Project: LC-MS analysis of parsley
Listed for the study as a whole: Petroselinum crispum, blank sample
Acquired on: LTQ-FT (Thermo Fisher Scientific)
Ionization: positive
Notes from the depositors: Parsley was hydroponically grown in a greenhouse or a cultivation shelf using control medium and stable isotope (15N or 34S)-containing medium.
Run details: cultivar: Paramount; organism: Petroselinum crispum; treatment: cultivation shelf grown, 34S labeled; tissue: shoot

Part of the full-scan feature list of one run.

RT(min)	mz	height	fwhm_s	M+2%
72.66	540.2027	3.4e4	16	7
72.66	506.2647	2.9e4	14	-
72.66	757.3920	2.4e4	11	-
72.66	749.4063	1.6e4	11	-
72.70	1011.5290	2.7e4	18	14
72.70	469.2689	2.3e4	18	-
72.70	955.5647	1.9e4	13	19
72.70	504.3044	1.6e4	18	-
72.70	973.5745	1.5e4	13	17
72.70	518.3331	1.5e4	15	-
72.80	677.3734	4.9e4	17	7
72.80	491.3003	2.8e4	17	-
72.80	510.2757	2.2e4	24	-
72.84	694.3998	5.6e4	15	8
72.84	353.2685	2.7e4	17	-
72.88	254.0841	2.3e4	28	-
72.88	515.3211	2.0e4	17	-
72.91	255.0922	6.6e4	10	-
72.91	715.3290	2.1e4	14	-
72.91	699.3554	1.7e4	18	-
72.94	929.4506	3.5e4	16	16
72.94	613.8171	2.2e4	10	-
72.94	581.5121	2.1e4	10	-
72.94	552.4376	2.0e4	10	-
72.94	690.5407	1.6e4	10	-
72.97	605.0888	2.1e4	24	-
72.97	251.8860	1.7e4	28	-
73.01	532.1236	3.8e4	20	-
73.01	613.8432	2.5e4	10	-
73.01	552.4609	2.2e4	16	-
73.01	649.9503	2.1e4	14	-
73.01	524.1376	1.9e4	16	-
73.01	562.9499	1.8e4	30	-
73.01	526.1492	1.7e4	16	-
73.04	599.3912	6.1e4	22	8
73.04	505.1527	4.0e4	18	-
73.04	581.5379	2.4e4	14	-
73.04	843.0917	2.4e4	26	-
73.04	690.5678	2.2e4	14	-
73.04	517.7157	2.1e4	30	-
73.04	964.8187	2.1e4	33	-
73.04	562.0704	2.0e4	26	-
73.04	750.2003	2.0e4	26	-
73.04	614.7375	1.9e4	28	-
73.04	519.2100	1.9e4	28	-
73.04	251.8881	1.8e4	26	-
73.04	480.4006	1.7e4	10	-
73.04	747.0848	1.7e4	26	-
73.04	962.2381	1.7e4	33	-
73.04	612.6439	1.7e4	26	-
73.04	254.2948	1.6e4	20	-
73.04	1120.6019	1.6e4	28	-
73.04	959.6714	1.6e4	30	-
73.04	748.6391	1.6e4	26	-
73.04	599.3745	1.6e4	24	-
73.04	516.9718	1.5e4	26	-
73.07	650.1763	3.9e4	20	-
73.07	526.1556	2.0e4	12	-
73.07	581.5310	1.8e4	16	-
73.07	254.2967	1.6e4	24	-
73.07	254.2931	1.6e4	24	-
73.11	251.8895	1.9e4	24	-
73.14	511.2586	2.0e4	18	-
73.28	259.1804	1.6e4	17	-
73.28	364.3206	1.6e4	6	-
73.35	476.2766	1.3e5	18	1
73.51	341.2509	1.6e4	14	-
73.55	254.0894	8.2e4	15	-
73.67	325.2375	3.3e4	8	-
73.81	504.3170	8.5e4	21	2
73.81	325.2374	7.1e4	16	1
73.81	517.3541	5.6e4	16	3
73.81	525.2466	4.4e4	18	4
73.81	487.2905	3.8e4	16	-
73.81	509.2727	2.0e4	21	-
73.97	387.1806	1.7e4	21	-
74.47	324.2074	1.5e4	117	-
74.47	277.1074	1.5e4	19	-
74.74	341.2511	2.3e4	138	-
74.78	343.2667	1.9e4	141	-
74.94	203.0340	7.8e4	9	-
74.94	492.6124	5.7e4	17	-
74.98	615.1409	1.1e5	15	-
74.98	287.0945	1.0e5	11	-
74.98	641.2613	7.4e4	19	-
74.98	607.1552	4.0e4	17	-
75.02	287.0828	7.5e4	6	-
75.02	750.1963	5.7e4	15	-
75.02	355.5797	1.8e4	43	-
75.05	603.1869	2.7e4	20	-
75.05	613.8210	2.4e4	8	-
75.05	581.5155	1.9e4	10	-
75.05	552.4400	1.9e4	24	-
75.05	690.5452	1.8e4	19	-
75.05	649.9279	1.8e4	12	-
75.08	599.1385	6.7e4	25	-
75.08	469.6209	6.2e4	37	-
75.08	621.7376	3.7e4	30	-
75.08	843.0916	2.4e4	34	-
75.08	285.6565	2.2e4	21	-
